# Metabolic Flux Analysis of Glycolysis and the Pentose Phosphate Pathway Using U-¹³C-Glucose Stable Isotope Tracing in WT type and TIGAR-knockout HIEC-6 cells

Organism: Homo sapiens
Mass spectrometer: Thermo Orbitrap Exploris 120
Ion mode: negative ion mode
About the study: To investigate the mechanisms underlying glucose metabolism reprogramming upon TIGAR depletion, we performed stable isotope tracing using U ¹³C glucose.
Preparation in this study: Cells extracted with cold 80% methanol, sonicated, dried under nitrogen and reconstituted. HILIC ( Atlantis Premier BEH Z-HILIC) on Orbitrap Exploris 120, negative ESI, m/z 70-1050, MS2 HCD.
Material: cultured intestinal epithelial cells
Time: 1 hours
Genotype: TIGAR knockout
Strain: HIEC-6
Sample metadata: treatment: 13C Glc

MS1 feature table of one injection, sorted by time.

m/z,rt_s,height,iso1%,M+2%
115.0037,321,7.9e5,-,-
143.9758,321,7.1e5,11,-
426.1617,321,4.3e5,-,-
356.9850,321,3.3e5,-,-
114.0197,321,2.3e5,-,-
135.8948,322,7.5e5,9,-
357.9828,322,4.3e5,-,-
231.9556,322,3.9e5,-,-
253.9875,322,3.3e5,-,-
323.0473,322,2.8e5,-,-
71.0138,322,2.2e5,-,-
310.0715,322,2.1e5,-,-
287.0497,322,3.3e5,-,-
345.0291,322,2.7e5,-,-
218.8520,322,2.0e5,-,-
248.9689,322,1.7e6,7,8
316.8900,322,4.4e5,25,-
214.8593,322,3.8e5,-,-
158.9391,322,1.7e6,-,-
247.9711,322,1.0e6,6,43
304.9791,322,4.3e5,-,-
325.0246,322,2.4e5,-,-
238.9128,323,3.6e5,-,-
225.0993,323,3.6e5,-,-
236.0152,323,2.7e5,-,-
192.9113,323,1.1e6,-,-
236.9712,323,9.2e5,-,-
99.9258,323,4.7e5,-,-
117.9287,324,1.5e6,-,-
236.9528,324,8.9e5,4,-
114.9341,324,7.1e5,-,-
231.0623,324,4.5e5,15,-
118.9269,324,4.1e5,-,-
177.9031,324,3.4e5,-,-
196.9044,324,2.8e5,-,-
137.8919,324,2.6e5,-,-
176.8953,324,8.6e5,-,-
128.0353,324,6.2e5,-,-
168.9893,324,4.4e5,-,-
261.0728,324,2.6e5,-,-
192.9114,324,1.1e6,-,-
323.0286,324,2.0e5,-,-
135.8948,324,7.0e5,-,-
273.8831,324,2.8e5,-,-
191.9838,325,5.8e5,-,-
203.0231,325,3.1e5,-,-
132.0302,326,6.2e5,-,-
118.9183,326,3.9e5,-,-
132.9002,326,3.3e5,-,-
257.0779,326,2.2e5,-,-
137.8919,326,2.1e5,-,-
334.1257,327,2.1e5,-,-
481.9829,327,2.6e5,-,-
188.0564,327,1.9e5,-,-
191.9839,328,6.2e5,-,-
283.0286,328,1.8e5,-,-
236.9712,328,1.3e6,-,-
203.0230,328,2.9e5,-,-
128.0353,328,3.3e5,8,-
135.8948,328,6.6e5,-,-
188.0565,328,6.3e5,8,-
305.0231,328,2.3e5,-,-
317.9768,328,2.2e5,-,-
176.8953,329,7.6e5,-,-
174.0408,329,1.6e6,-,-
196.9027,330,4.7e5,-,-
399.9796,330,1.9e5,-,-
192.9114,330,1.1e6,-,-
114.0197,330,3.7e5,-,-
160.0615,330,3.6e5,7,-
73.0295,330,3.2e5,-,-
270.0030,330,2.4e5,-,-
130.0510,330,3.9e5,-,-
273.9661,330,3.8e5,-,-
218.9583,330,2.4e5,-,-
135.8950,331,6.1e5,-,-
132.9002,331,3.2e5,-,-
211.9292,331,2.1e5,-,-
236.9712,331,1.3e6,8,-
191.9839,331,6.1e5,-,-
168.9893,332,3.9e5,-,-
216.9446,332,1.1e6,4,3
135.8950,332,6.8e5,-,-
114.9341,332,6.3e5,-,-
99.0088,332,4.9e5,-,-
174.0165,332,3.1e5,-,-
198.9340,332,1.9e5,-,-
78.9590,333,5.6e5,-,-
132.9002,333,3.5e5,-,-
316.8901,333,2.5e5,-,-
480.1835,333,7.9e5,20,-
135.8948,333,7.4e5,-,-
732.0421,334,2.4e5,-,-
743.9974,334,2.1e5,-,-
650.0381,334,5.0e5,30,-
273.9417,334,4.2e5,-,-
661.9940,334,4.0e5,-,-
99.9257,334,3.6e5,-,-
563.0685,334,2.9e5,14,-
644.0304,334,2.5e5,-,-
645.5247,334,2.3e5,56,-
78.9590,334,1.8e6,-,-
214.8593,334,1.3e6,-,-
705.9996,334,1.1e6,29,9
268.9160,334,1.0e6,-,-
611.0910,334,9.1e5,-,-
302.5335,334,8.9e5,20,-
218.8519,334,6.9e5,14,-
199.8510,334,6.0e5,-,-
181.9001,334,5.9e5,-,-
662.9921,334,5.1e5,30,-
235.9049,334,4.8e5,-,-
194.9003,334,4.4e5,13,-
634.0763,334,4.1e5,16,26
494.0470,334,3.8e5,23,-
744.9955,334,3.3e5,36,15
159.9392,334,2.7e5,16,-
634.0342,334,2.3e5,121,-
120.0316,334,2.1e5,-,-
172.0008,334,1.9e6,-,-
269.9316,334,1.5e6,11,13
178.8842,334,1.3e6,-,-
345.0088,334,1.2e6,-,-
222.9016,334,8.2e5,-,-
197.9027,334,7.9e5,-,-
253.9155,334,7.8e5,-,-
197.8950,334,7.2e5,17,-
270.9228,334,7.0e5,-,-
801.0646,334,6.0e5,17,-
111.0200,334,5.0e5,-,-
358.9477,334,4.7e5,-,-
194.9006,334,4.2e5,14,-
164.9050,334,3.7e5,-,-
289.9366,334,3.6e5,-,-
201.0710,334,3.6e5,21,21
823.0467,334,3.3e5,23,-
259.0225,334,3.0e5,-,-
178.9055,334,2.6e5,-,-
617.1113,334,2.6e5,-,-
198.8932,334,2.3e5,-,-
628.5577,334,2.3e5,-,-
100.9336,334,2.1e5,-,-
156.9446,334,2.0e5,-,-
145.0143,334,2.0e5,-,-
748.0160,334,1.9e5,-,-
101.0244,335,4.0e5,14,-
114.9493,335,3.6e5,-,-
710.0610,335,3.1e5,23,-
200.9497,335,3.0e5,-,-
235.9789,335,2.0e5,23,-
137.8919,335,2.6e5,-,-
200.9546,335,1.9e5,-,-
273.8831,336,4.1e5,-,-
177.9031,336,3.2e5,-,-
300.0490,336,2.4e5,-,-
191.9839,336,5.5e5,-,-
99.9257,337,3.4e5,-,-
190.9860,337,2.5e5,-,-
318.0611,337,2.4e5,-,-
117.9287,337,1.4e6,-,-
114.9341,337,6.7e5,-,-
118.9269,337,3.7e5,-,-
133.0143,337,2.1e5,-,-
201.0255,337,1.2e6,-,-
481.9828,337,2.3e5,19,-
238.9688,337,2.1e5,-,-
174.0408,338,2.4e5,-,-
192.9114,338,1.1e6,-,-
114.9341,338,6.2e5,-,-
191.9839,338,6.1e5,-,-
78.9590,338,4.7e5,-,-
135.8948,338,6.6e5,-,-
129.0194,339,2.0e5,-,-
147.0299,339,2.9e5,-,-
199.8509,339,2.3e5,-,-
214.8594,339,1.7e6,-,-
218.8519,339,7.1e5,-,-
213.9083,339,6.7e5,-,-
234.0287,339,4.5e5,-,-
172.0009,339,4.0e5,-,-
251.8641,339,2.2e5,-,-
196.9009,340,1.1e6,-,-
202.9690,340,6.6e5,-,-
197.8986,340,3.1e5,-,-
426.0127,340,2.9e5,-,-
277.8614,340,2.6e5,-,-
641.0906,340,2.1e5,-,-
393.1087,340,1.9e5,-,-
349.8409,340,1.1e6,-,-
196.8887,340,9.5e5,-,-
448.8155,340,5.7e5,-,-
534.8047,340,4.7e5,-,-
196.8861,340,2.8e5,-,-
120.0316,340,2.7e5,-,-
545.7951,340,2.4e5,-,-
446.8201,340,1.6e6,-,-
350.8386,340,5.0e5,-,-
232.9024,340,3.7e5,-,-
259.8585,340,2.6e5,-,-
667.7173,340,2.4e5,-,-
521.9834,340,2.3e5,-,-
527.0004,340,1.9e5,-,-
296.8948,341,8.2e5,-,-
586.8543,341,7.5e5,-,-
180.8827,341,4.9e5,-,-
510.8592,341,4.3e5,-,-
607.1079,341,2.6e5,-,-
258.8507,341,8.2e5,-,-
160.9297,341,4.8e5,-,-
331.8305,341,4.6e5,-,-
330.8793,341,4.2e5,-,-
250.8663,341,3.8e5,-,-
706.8128,341,3.6e5,-,-
782.8079,341,2.9e5,-,-
300.9093,341,2.2e5,-,-
317.8686,341,2.0e5,-,-
390.9003,341,1.9e6,-,-
201.0710,341,1.6e6,19,16
298.8584,341,5.3e5,-,-
684.8309,341,4.1e5,-,-
608.8360,341,2.5e5,-,-
732.7223,341,2.2e5,-,-
514.8278,341,1.9e5,-,-
488.8773,341,1.1e6,-,-
412.8697,341,7.7e5,-,-
458.8098,341,3.1e5,-,-
556.7867,341,3.0e5,-,-
330.8326,341,2.3e5,-,-
258.9265,341,2.0e5,-,-
412.8823,342,1.1e6,-,-
199.8993,342,2.7e5,-,-
420.8682,342,1.9e5,-,-
196.9507,342,9.1e5,-,-
318.9199,342,4.1e5,-,-
610.7996,342,3.6e5,-,-
513.8225,342,2.7e5,-,-
634.7454,342,2.4e5,-,-
398.8861,342,1.3e6,-,-
348.8431,342,8.5e5,-,-
202.9324,342,4.3e5,-,-
554.7791,342,3.1e5,-,-
607.0997,342,1.9e5,-,-
176.8899,343,9.9e5,-,-
260.9391,343,4.7e5,-,-
93.0207,343,2.3e5,-,-
654.7636,343,2.2e5,-,-
254.9133,343,9.4e5,-,-
174.9470,343,7.3e5,-,-
397.8897,343,3.7e5,-,-
180.8886,343,2.4e5,-,-
642.7735,343,2.1e5,-,-
237.9024,343,2.1e5,-,-
234.0287,343,6.8e5,-,-
180.8827,343,5.3e5,-,-
474.8126,343,2.1e5,-,-
232.0130,344,3.6e5,-,-
212.9104,344,3.5e5,-,-
728.7951,344,3.2e5,-,-
544.7970,344,2.6e5,-,-
826.7716,344,1.8e5,-,-
168.9893,344,5.1e5,-,-
566.7790,344,4.8e5,-,-
152.9864,344,4.6e5,-,-
265.1480,344,3.3e5,-,-
306.0766,344,2.7e5,-,-
374.9110,344,2.5e5,-,-
750.7766,344,2.0e5,-,-
229.0118,344,1.9e5,-,-
535.0372,344,1.2e6,22,-
96.9602,344,1.2e6,-,-
434.8642,344,9.6e5,-,-
96.9717,344,7.9e5,-,-
402.9949,344,5.6e5,-,-
180.8999,344,3.6e5,-,-
630.8181,344,3.6e5,-,-
554.8232,345,3.8e5,-,-
302.0518,345,2.1e5,-,-
391.0752,345,8.1e5,-,-
664.7559,345,2.9e5,-,-
322.0447,345,2.5e5,-,-
470.7974,345,2.1e5,-,-
652.8003,345,2.0e5,-,-
616.1501,345,1.7e6,21,-
290.0882,345,5.0e5,-,-
168.9206,345,3.5e5,-,-
293.0983,345,3.3e5,-,-
130.0874,345,2.9e5,-,-
388.0651,345,1.1e6,16,-
336.8875,345,9.3e5,-,-
762.7325,346,1.8e5,-,-
96.9602,346,1.4e6,-,-
469.7998,346,6.9e5,-,-
532.8410,346,5.8e5,-,-
468.8020,346,5.7e5,-,-
567.7767,346,5.0e5,-,-
236.0444,346,3.7e5,-,-
378.8750,346,2.0e5,-,-
202.9690,346,1.9e5,-,-
116.9285,346,1.9e6,-,-
318.8768,346,3.7e5,-,-
456.8462,346,3.1e5,-,-
589.7587,346,3.1e5,-,-
199.8509,346,3.0e5,-,-
194.9058,346,2.8e5,-,-
588.7607,346,2.3e5,-,-
665.7539,346,1.9e5,-,-
174.9470,347,3.4e5,-,-
117.9287,347,2.7e5,-,-
400.9791,347,2.1e5,-,-
96.9601,347,1.4e6,-,-
141.0170,347,9.6e5,-,-
99.9257,347,1.8e5,-,-
158.9391,347,8.3e5,-,-
567.0366,347,6.0e5,-,-
247.0320,347,4.8e5,-,-
822.9413,347,2.4e5,-,-
408.0117,347,2.3e5,-,-
691.0268,348,1.5e6,12,7
593.0497,348,7.5e5,-,-
563.0322,348,6.6e5,24,-
354.8385,348,5.3e5,19,-
685.0066,348,5.1e5,22,-
323.0286,348,3.8e5,-,-
823.9396,348,3.4e5,38,-
336.8281,348,2.7e5,-,-
789.0045,348,2.6e5,-,-
241.0120,348,2.4e5,-,-
810.9862,348,2.1e5,-,-
587.0295,348,2.0e5,-,-
670.9934,348,5.2e5,24,-
713.0085,348,3.0e5,-,-
338.9888,348,3.0e5,-,-
575.0816,348,2.4e5,-,-
664.9734,348,1.9e5,-,-
276.8151,348,4.6e5,-,-
168.9813,348,3.5e5,-,-
535.0374,348,3.2e5,-,-
85.0043,348,2.2e5,-,-
545.9812,348,2.0e5,-,-
377.0337,348,2.0e5,-,-
299.8245,348,1.9e5,-,-
179.8920,349,3.4e5,-,-
427.9644,349,3.2e5,-,-
641.0906,349,2.1e5,-,-
345.0089,349,1.1e6,-,-
141.0170,349,9.7e5,-,-
362.9733,349,4.7e5,-,-
329.9874,349,3.9e5,-,-
308.0055,349,3.8e5,-,-
385.0015,349,2.8e5,-,-
547.9233,349,2.7e5,-,-
431.0388,349,2.6e5,-,-
217.0830,349,2.4e5,-,-
120.9809,349,1.9e5,-,-
363.9251,349,1.9e5,-,-
210.0286,350,1.2e6,6,-
362.9522,350,5.1e5,16,-
363.9645,350,4.7e5,-,-
363.0195,350,4.6e5,-,-
275.1249,350,3.0e5,-,-
192.0181,350,2.9e5,-,-
531.0924,350,2.7e5,-,-
172.0008,350,2.5e5,-,-
264.0393,350,2.1e5,-,-
232.0105,350,2.0e5,-,-
519.0412,350,1.9e5,-,-
361.9578,350,1.9e5,-,-
191.0197,350,6.3e5,-,-
358.9477,350,5.8e5,10,-
259.0225,350,3.9e5,-,-
421.0644,350,3.3e5,-,-
272.9262,350,2.7e5,-,-
309.9539,350,1.9e5,-,-
196.8901,350,3.7e5,-,-
99.9257,351,2.2e5,-,-
117.9287,351,6.4e5,-,-
589.7587,351,2.2e5,-,-
274.8722,352,1.7e6,-,-
275.8722,352,3.2e5,13,-
176.8952,352,2.5e5,-,-
456.8462,352,2.3e5,-,-
445.0531,352,1.5e6,13,-
467.0912,352,2.1e5,22,-
141.0171,353,1.1e6,7,-
236.9713,353,1.1e6,-,-
256.8617,353,4.2e5,-,-
317.7792,353,2.4e5,-,-
218.8519,353,1.1e6,-,-
199.8510,353,8.1e5,-,-
292.8367,353,6.9e5,-,-
352.8495,353,2.1e5,29,-
112.0517,353,2.0e5,-,-
336.8783,353,1.8e5,-,-
318.8677,353,1.8e5,-,-
316.7790,353,5.9e5,-,-
201.0255,353,5.0e5,-,-
198.9179,353,3.8e5,-,-
235.9789,353,1.8e5,-,-
85.0295,354,5.1e5,-,-
192.9114,354,4.0e5,-,-
